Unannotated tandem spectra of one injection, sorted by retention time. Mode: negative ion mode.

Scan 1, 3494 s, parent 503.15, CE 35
161.12 = 64;
178.81 = 62;
187.15 = 9;
191.09 = 11;
209.00 = 10;
221.09 = 36;
230.13 = 9;
262.82 = 36;
279.23 = 13;
280.80 = 20;
311.23 = 20;
323.10 = 100;
331.31 = 11;
341.18 = 35;
343.13 = 26;
347.49 = 12;
350.33 = 12;
355.23 = 17;
372.12 = 28;
383.08 = 10;
384.01 = 27;
392.01 = 15;
407.28 = 44;
413.18 = 39;
415.31 = 13;
425.46 = 16;
428.07 = 11;
430.24 = 21;
431.32 = 35;
457.21 = 79;
458.19 = 45;
459.10 = 37;
460.39 = 10;
463.25 = 13;
485.23 = 25;
486.18 = 15

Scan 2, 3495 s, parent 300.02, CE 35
150.98 = 18;
178.95 = 30;
187.84 = 2;
203.04 = 2;
216.09 = 3;
237.24 = 3;
238.35 = 2;
239.24 = 3;
243.13 = 2;
254.28 = 2;
255.20 = 7;
256.20 = 7;
257.12 = 9;
272.03 = 100;
273.04 = 22;
281.24 = 9;
282.17 = 3;
300.12 = 7

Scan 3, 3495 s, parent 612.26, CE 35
342.13 = 3;
372.43 = 5;
436.50 = 3;
462.17 = 22;
466.52 = 6;
476.40 = 25;
490.27 = 2;
491.71 = 5;
492.34 = 100;
493.36 = 3;
518.37 = 2;
531.78 = 2;
565.48 = 3;
593.57 = 3

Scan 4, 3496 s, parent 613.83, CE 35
297.16 = 4;
311.07 = 5;
347.14 = 4;
385.22 = 8;
387.28 = 8;
388.80 = 6;
399.18 = 6;
403.23 = 13;
416.11 = 5;
417.28 = 21;
436.46 = 5;
452.47 = 5;
462.35 = 12;
463.40 = 19;
464.46 = 5;
467.51 = 9;
476.20 = 10;
477.12 = 26;
492.27 = 33;
493.29 = 100;
494.26 = 26;
497.88 = 5;
517.10 = 4;
521.32 = 5;
553.40 = 4;
554.39 = 12;
565.24 = 47;
566.23 = 5;
567.46 = 5;
570.28 = 4;
578.46 = 5;
583.20 = 11;
584.40 = 4;
595.37 = 16;
596.70 = 7;
604.21 = 5

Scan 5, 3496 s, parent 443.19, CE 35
151.86 = 6;
153.21 = 5;
179.01 = 27;
180.23 = 5;
214.25 = 4;
219.22 = 100;
220.30 = 59;
226.05 = 5;
246.15 = 4;
263.04 = 47;
264.09 = 47;
290.92 = 5;
299.24 = 6;
315.15 = 9;
318.16 = 6;
328.57 = 8;
348.15 = 8;
348.92 = 5;
356.03 = 5;
359.84 = 8;
368.23 = 4;
372.96 = 10;
382.99 = 8;
395.50 = 6;
397.39 = 4;
398.73 = 19;
399.59 = 13;
401.23 = 6;
407.16 = 8;
411.73 = 7;
415.16 = 4;
423.50 = 4;
425.26 = 28;
426.36 = 10;
427.20 = 4;
430.08 = 4

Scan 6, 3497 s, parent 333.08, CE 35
124.97 = 3;
165.20 = 3;
171.15 = 5;
209.01 = 2;
227.24 = 10;
236.93 = 6;
245.24 = 9;
255.38 = 3;
271.42 = 5;
273.06 = 3;
287.12 = 100;
289.10 = 11;
290.13 = 4;
297.46 = 3;
302.34 = 2;
304.99 = 4;
315.24 = 48;
318.08 = 7

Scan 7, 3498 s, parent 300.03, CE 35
150.99 = 29;
178.99 = 36;
191.96 = 2;
193.11 = 3;
203.10 = 2;
228.04 = 2;
229.25 = 4;
245.17 = 3;
255.16 = 9;
256.16 = 6;
257.23 = 7;
271.06 = 15;
272.05 = 100;
273.16 = 22;
281.20 = 9;
282.31 = 3;
283.26 = 7;
284.20 = 4;
300.13 = 18

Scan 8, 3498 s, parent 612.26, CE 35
372.57 = 3;
449.46 = 3;
462.34 = 21;
466.35 = 7;
476.43 = 40;
492.37 = 100;
568.95 = 3

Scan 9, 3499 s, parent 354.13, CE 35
147.99 = 11;
176.02 = 3;
177.11 = 3;
188.09 = 4;
267.20 = 3;
310.11 = 100;
335.19 = 4;
336.32 = 5

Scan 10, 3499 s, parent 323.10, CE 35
100.96 = 20;
101.89 = 9;
112.87 = 21;
114.07 = 16;
126.06 = 6;
128.97 = 5;
130.72 = 7;
143.12 = 13;
144.00 = 14;
148.13 = 11;
160.97 = 100;
161.99 = 49;
172.01 = 7;
178.94 = 15;
179.80 = 11;
181.98 = 6;
182.96 = 46;
197.99 = 12;
202.20 = 11;
215.88 = 5;
221.33 = 10;
221.98 = 38;
225.19 = 5;
233.07 = 19;
234.09 = 62;
236.05 = 7;
250.25 = 5;
251.10 = 6;
252.37 = 11;
263.88 = 5;
275.96 = 12;
277.96 = 15;
280.16 = 96;
294.17 = 7;
305.18 = 10;
306.25 = 54

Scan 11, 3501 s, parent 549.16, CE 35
219.03 = 3;
273.11 = 2;
285.26 = 4;
387.40 = 3;
395.20 = 16;
399.07 = 3;
411.46 = 6;
413.72 = 4;
423.46 = 5;
452.39 = 7;
475.43 = 3;
481.09 = 2;
503.27 = 100;
505.18 = 12;
528.24 = 3;
531.02 = 7

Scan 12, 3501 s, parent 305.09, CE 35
100.99 = 2;
113.00 = 5;
114.80 = 3;
125.02 = 6;
127.05 = 4;
142.97 = 19;
154.86 = 5;
161.08 = 7;
164.85 = 2;
178.88 = 3;
185.04 = 3;
193.35 = 3;
196.91 = 4;
208.83 = 3;
215.01 = 15;
227.11 = 8;
231.09 = 4;
233.06 = 7;
243.19 = 11;
244.99 = 8;
257.06 = 3;
259.08 = 3;
261.21 = 10;
268.11 = 4;
269.20 = 10;
273.04 = 2;
275.13 = 8;
286.27 = 22;
287.16 = 100

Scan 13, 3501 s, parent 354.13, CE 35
147.99 = 12;
173.07 = 2;
177.03 = 4;
188.12 = 5;
267.19 = 4;
310.21 = 100;
311.20 = 2;
335.15 = 4;
336.23 = 4

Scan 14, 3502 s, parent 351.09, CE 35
172.97 = 5;
178.92 = 3;
275.04 = 2;
305.06 = 100;
307.05 = 5;
315.12 = 6;
323.17 = 13;
332.18 = 5;
333.32 = 8

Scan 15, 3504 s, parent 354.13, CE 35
147.99 = 9;
173.00 = 3;
176.09 = 3;
177.14 = 4;
178.04 = 3;
188.14 = 2;
267.21 = 4;
283.11 = 2;
310.17 = 100;
335.22 = 4;
336.27 = 3

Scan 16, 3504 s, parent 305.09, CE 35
96.91 = 3;
100.93 = 3;
112.98 = 5;
124.90 = 6;
126.90 = 7;
142.99 = 14;
160.98 = 12;
179.01 = 8;
197.07 = 4;
209.03 = 4;
215.04 = 8;
221.50 = 2;
227.21 = 8;
231.00 = 3;
233.16 = 6;
243.25 = 8;
244.84 = 5;
260.24 = 4;
261.17 = 9;
262.91 = 2;
269.25 = 7;
275.04 = 5;
277.33 = 2;
286.19 = 23;
287.16 = 100

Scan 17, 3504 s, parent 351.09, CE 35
172.96 = 7;
203.06 = 2;
273.95 = 2;
283.11 = 3;
289.28 = 3;
305.14 = 100;
307.28 = 9;
315.16 = 9;
323.21 = 15;
332.21 = 7;
333.29 = 11

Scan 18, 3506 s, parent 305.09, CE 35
100.88 = 3;
112.94 = 4;
114.90 = 2;
123.00 = 2;
124.98 = 8;
126.95 = 5;
135.05 = 3;
142.99 = 18;
154.92 = 4;
161.00 = 7;
166.98 = 4;
178.98 = 5;
185.22 = 2;
191.06 = 2;
196.99 = 2;
198.95 = 2;
215.01 = 5;
227.17 = 12;
233.14 = 3;
243.11 = 12;
245.16 = 4;
259.05 = 7;
261.14 = 7;
268.20 = 3;
269.20 = 14;
271.25 = 2;
275.28 = 5;
286.31 = 30;
287.27 = 100

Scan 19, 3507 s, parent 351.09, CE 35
143.07 = 3;
172.91 = 5;
178.96 = 2;
239.16 = 2;
291.31 = 2;
305.12 = 100;
307.11 = 8;
315.00 = 4;
323.10 = 6;
332.17 = 10;
333.26 = 14

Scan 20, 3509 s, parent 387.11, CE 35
161.06 = 2;
178.95 = 3;
255.11 = 3;
297.26 = 3;
301.12 = 4;
315.36 = 3;
322.95 = 7;
324.28 = 2;
325.30 = 3;
327.19 = 8;
329.48 = 2;
341.06 = 100;
343.20 = 17;
368.68 = 7;
369.33 = 31;
370.33 = 3

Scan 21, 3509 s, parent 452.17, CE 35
212.03 = 3;
256.16 = 2;
298.17 = 5;
364.34 = 13;
390.33 = 3;
408.26 = 100;
408.90 = 2

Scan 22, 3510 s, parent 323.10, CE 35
99.04 = 6;
100.93 = 8;
101.86 = 9;
112.98 = 27;
113.93 = 8;
119.03 = 4;
125.99 = 7;
131.19 = 5;
143.02 = 6;
144.02 = 15;
152.18 = 5;
160.95 = 72;
161.95 = 100;
179.08 = 10;
180.12 = 10;
183.09 = 7;
184.96 = 9;
215.96 = 8;
221.15 = 5;
222.03 = 15;
233.15 = 31;
234.19 = 81;
235.13 = 6;
236.03 = 21;
245.33 = 5;
246.12 = 11;
251.70 = 7;
261.27 = 6;
264.17 = 11;
268.03 = 5;
276.76 = 6;
278.13 = 20;
280.30 = 13;
282.09 = 8;
306.02 = 64;
306.81 = 8

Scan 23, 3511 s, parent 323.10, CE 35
100.94 = 22;
112.96 = 24;
118.94 = 6;
124.98 = 9;
129.00 = 2;
130.94 = 7;
143.01 = 36;
148.89 = 2;
155.04 = 3;
159.11 = 2;
160.91 = 100;
167.05 = 3;
179.04 = 19;
203.05 = 14;
211.01 = 3;
221.07 = 24;
233.03 = 92;
235.07 = 11;
245.00 = 7;
251.12 = 3;
261.07 = 3;
263.09 = 5;
275.13 = 8;
277.18 = 9;
278.48 = 2;
279.25 = 5;
293.00 = 7;
305.10 = 54

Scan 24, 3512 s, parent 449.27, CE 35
225.17 = 4;
232.05 = 3;
251.30 = 2;
269.27 = 23;
271.25 = 10;
280.16 = 2;
285.18 = 2;
286.59 = 3;
287.34 = 100;
288.43 = 7;
298.98 = 50;
300.10 = 10;
300.91 = 5;
328.27 = 2;
329.51 = 2;
333.53 = 2;
355.21 = 3;
359.11 = 3;
360.38 = 6;
361.26 = 5;
369.46 = 4;
370.26 = 2;
383.44 = 4;
389.22 = 3;
391.61 = 2;
402.43 = 2;
403.39 = 16;
404.40 = 2;
405.40 = 9;
406.36 = 2;
413.47 = 3;
431.30 = 78;
432.44 = 4;
434.15 = 4

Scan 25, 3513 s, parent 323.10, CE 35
97.04 = 2;
100.97 = 20;
113.01 = 30;
119.03 = 5;
124.87 = 9;
130.94 = 4;
141.01 = 2;
143.05 = 20;
145.05 = 3;
154.99 = 3;
161.00 = 100;
167.01 = 3;
178.98 = 15;
181.05 = 3;
197.03 = 3;
203.08 = 12;
215.11 = 4;
221.12 = 13;
233.09 = 68;
235.09 = 6;
245.16 = 2;
249.22 = 2;
250.80 = 6;
263.02 = 4;
275.16 = 7;
277.08 = 6;
279.28 = 3;
293.10 = 5;
305.22 = 39

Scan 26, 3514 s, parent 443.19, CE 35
153.13 = 13;
178.96 = 16;
201.23 = 12;
219.19 = 31;
263.04 = 100;
327.80 = 3;
346.85 = 3;
352.79 = 4;
353.47 = 4;
357.26 = 4;
367.10 = 2;
371.33 = 7;
380.27 = 2;
381.17 = 2;
383.10 = 4;
384.27 = 4;
385.47 = 2;
397.15 = 17;
398.36 = 3;
399.39 = 7;
405.86 = 2;
415.49 = 2;
424.99 = 15;
425.80 = 3;
428.27 = 3

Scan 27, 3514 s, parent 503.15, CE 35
143.01 = 9;
160.99 = 35;
178.93 = 33;
220.96 = 29;
244.90 = 6;
280.91 = 12;
283.30 = 10;
289.32 = 8;
299.33 = 6;
322.98 = 72;
339.52 = 14;
340.91 = 33;
355.17 = 11;
373.43 = 7;
379.53 = 8;
382.79 = 8;
383.49 = 12;
411.26 = 8;
415.50 = 26;
424.99 = 14;
435.03 = 8;
441.37 = 22;
442.58 = 18;
443.27 = 10;
447.58 = 6;
453.67 = 32;
457.06 = 100;
459.41 = 44;
466.63 = 22;
474.09 = 11;
474.76 = 14;
479.59 = 33;
484.75 = 23;
485.39 = 50;
486.44 = 8;
488.30 = 8

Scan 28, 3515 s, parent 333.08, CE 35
124.97 = 3;
209.09 = 6;
221.18 = 3;
229.15 = 2;
234.95 = 5;
236.98 = 2;
245.25 = 3;
271.29 = 5;
272.84 = 5;
280.82 = 3;
287.10 = 100;
289.25 = 6;
295.30 = 4;
297.24 = 4;
299.24 = 2;
305.32 = 5;
314.64 = 29;
315.27 = 38;
317.93 = 4

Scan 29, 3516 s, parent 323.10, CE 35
100.87 = 23;
112.95 = 27;
114.83 = 2;
118.91 = 9;
124.92 = 8;
130.98 = 6;
142.91 = 34;
149.02 = 3;
155.01 = 3;
160.43 = 8;
161.06 = 100;
167.04 = 4;
179.02 = 17;
184.95 = 4;
196.96 = 3;
203.07 = 17;
211.12 = 3;
215.04 = 3;
221.02 = 20;
233.06 = 87;
235.14 = 13;
244.96 = 5;
251.05 = 4;
263.09 = 9;
275.06 = 5;
277.04 = 5;
279.17 = 5;
292.95 = 4;
295.11 = 3;
305.05 = 55

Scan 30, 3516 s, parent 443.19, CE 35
153.17 = 9;
160.99 = 2;
178.97 = 8;
201.08 = 8;
219.22 = 34;
263.13 = 100;
280.67 = 2;
347.23 = 2;
351.14 = 5;
353.36 = 3;
380.20 = 2;
381.44 = 4;
397.17 = 10;
398.70 = 6;
399.43 = 7;
410.47 = 4;
414.39 = 3;
424.21 = 2;
425.25 = 8;
426.31 = 3

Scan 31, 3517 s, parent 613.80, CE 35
195.18 = 11;
195.92 = 16;
199.21 = 10;
344.08 = 5;
373.30 = 23;
387.11 = 7;
403.17 = 7;
407.36 = 12;
416.63 = 27;
417.33 = 13;
469.33 = 11;
476.43 = 16;
477.34 = 17;
487.95 = 6;
489.50 = 14;
492.24 = 23;
493.12 = 100;
494.44 = 23;
511.07 = 15;
515.61 = 36;
517.35 = 8;
553.22 = 13;
560.87 = 6;
563.39 = 8;
565.24 = 21;
566.97 = 39;
568.03 = 18;
569.77 = 37;
570.54 = 6;
580.20 = 14;
583.62 = 26;
590.70 = 13;
595.37 = 23;
596.35 = 19;
604.72 = 7;
609.26 = 10

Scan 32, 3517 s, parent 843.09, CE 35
380.30 = 35;
598.61 = 76;
624.40 = 13;
639.44 = 17;
689.62 = 54;
691.74 = 13;
712.25 = 26;
720.88 = 28;
741.88 = 100;
747.21 = 8;
754.06 = 23;
760.45 = 30;
779.34 = 44;
786.80 = 24;
795.47 = 45;
799.60 = 46;
814.28 = 65

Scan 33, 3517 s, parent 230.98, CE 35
69.06 = 6;
71.11 = 3;
87.12 = 5;
93.16 = 9;
98.79 = 16;
108.97 = 3;
111.04 = 9;
124.78 = 19;
126.99 = 16;
140.94 = 7;
145.03 = 6;
150.79 = 3;
157.10 = 7;
158.99 = 19;
169.20 = 5;
171.16 = 14;
173.41 = 5;
184.08 = 3;
185.02 = 29;
186.14 = 11;
187.04 = 100;
188.03 = 5;
195.08 = 6;
196.13 = 6;
199.04 = 10;
200.99 = 11;
203.08 = 8;
211.10 = 13;
213.21 = 71;
214.33 = 5;
215.05 = 5;
216.18 = 3

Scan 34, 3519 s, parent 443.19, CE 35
153.09 = 7;
178.94 = 10;
201.11 = 8;
219.17 = 43;
263.00 = 100;
281.10 = 3;
294.32 = 2;
347.45 = 4;
369.66 = 2;
383.42 = 5;
397.28 = 9;
399.34 = 4;
407.43 = 3;
424.46 = 2;
425.41 = 7;
443.31 = 3

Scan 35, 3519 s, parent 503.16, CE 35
161.05 = 51;
179.00 = 60;
181.12 = 6;
221.05 = 43;
262.89 = 23;
264.36 = 7;
282.10 = 14;
307.36 = 10;
311.50 = 7;
323.16 = 100;
327.44 = 7;
335.38 = 9;
341.20 = 45;
353.16 = 10;
355.17 = 12;
367.25 = 7;
383.33 = 7;
401.33 = 10;
407.42 = 14;
411.90 = 17;
416.01 = 6;
417.13 = 11;
418.31 = 13;
424.47 = 14;
429.44 = 17;
441.30 = 27;
443.18 = 18;
449.09 = 10;
457.10 = 38;
459.30 = 35;
471.34 = 14;
473.93 = 43;
474.78 = 7;
484.35 = 9;
485.19 = 43;
488.10 = 9

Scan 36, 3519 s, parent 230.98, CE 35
72.82 = 2;
86.99 = 3;
92.97 = 4;
96.84 = 7;
110.80 = 4;
125.15 = 2;
127.01 = 3;
129.15 = 3;
141.09 = 6;
151.18 = 3;
159.13 = 7;
169.14 = 15;
171.15 = 17;
173.09 = 2;
185.32 = 12;
187.05 = 29;
190.90 = 2;
199.09 = 5;
200.26 = 3;
203.24 = 17;
213.08 = 100;
215.18 = 13;
230.90 = 12

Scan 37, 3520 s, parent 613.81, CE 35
262.64 = 13;
270.91 = 10;
297.35 = 22;
299.10 = 15;
307.54 = 21;
327.33 = 43;
347.03 = 24;
355.13 = 25;
358.22 = 18;
372.29 = 40;
387.36 = 23;
417.13 = 11;
433.03 = 25;
451.35 = 11;
452.16 = 46;
463.92 = 12;
467.35 = 15;
468.22 = 17;
477.09 = 43;
492.58 = 61;
493.49 = 100;
494.33 = 24;
506.13 = 11;
508.17 = 14;
515.12 = 17;
517.29 = 75;
542.81 = 43;
551.24 = 21;
552.57 = 15;
565.32 = 47;
567.83 = 20;
569.18 = 55;
570.60 = 93;
595.32 = 34;
596.20 = 47;
599.29 = 23

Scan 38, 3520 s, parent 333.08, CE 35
160.94 = 2;
179.21 = 3;
209.05 = 6;
220.98 = 7;
230.26 = 2;
235.95 = 2;
255.24 = 2;
268.64 = 3;
271.36 = 5;
287.09 = 100;
289.26 = 9;
290.98 = 6;
297.24 = 6;
298.40 = 2;
301.24 = 2;
303.10 = 3;
305.26 = 5;
315.16 = 55;
318.24 = 3

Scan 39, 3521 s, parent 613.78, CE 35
213.13 = 20;
304.99 = 35;
340.12 = 22;
342.31 = 16;
350.06 = 27;
351.61 = 11;
382.08 = 15;
388.52 = 23;
403.30 = 12;
438.62 = 12;
451.48 = 11;
463.69 = 25;
477.36 = 13;
478.47 = 32;
493.34 = 100;
494.29 = 16;
503.30 = 19;
517.15 = 13;
524.28 = 49;
525.16 = 20;
526.54 = 11;
533.38 = 20;
540.18 = 46;
541.26 = 15;
551.88 = 41;
564.87 = 45;
565.61 = 15;
567.26 = 29;
569.30 = 26;
570.56 = 23;
577.38 = 11;
583.17 = 19;
595.22 = 73;
596.20 = 23;
597.08 = 26;
598.85 = 47

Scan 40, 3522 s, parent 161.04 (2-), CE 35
70.97 = 12;
72.90 = 9;
74.82 = 5;
82.87 = 26;
84.96 = 8;
87.04 = 5;
88.88 = 23;
96.99 = 18;
98.92 = 5;
100.91 = 42;
112.93 = 100;
114.62 = 6;
117.00 = 6;
124.94 = 6;
128.80 = 5;
130.99 = 67;
132.96 = 16;
142.93 = 40

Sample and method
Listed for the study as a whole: food metagenome, blank sample
Instrument: LTQ-FT (Thermo Fisher Scientific)
Sample: food: Honey; organism: food metagenome
Title: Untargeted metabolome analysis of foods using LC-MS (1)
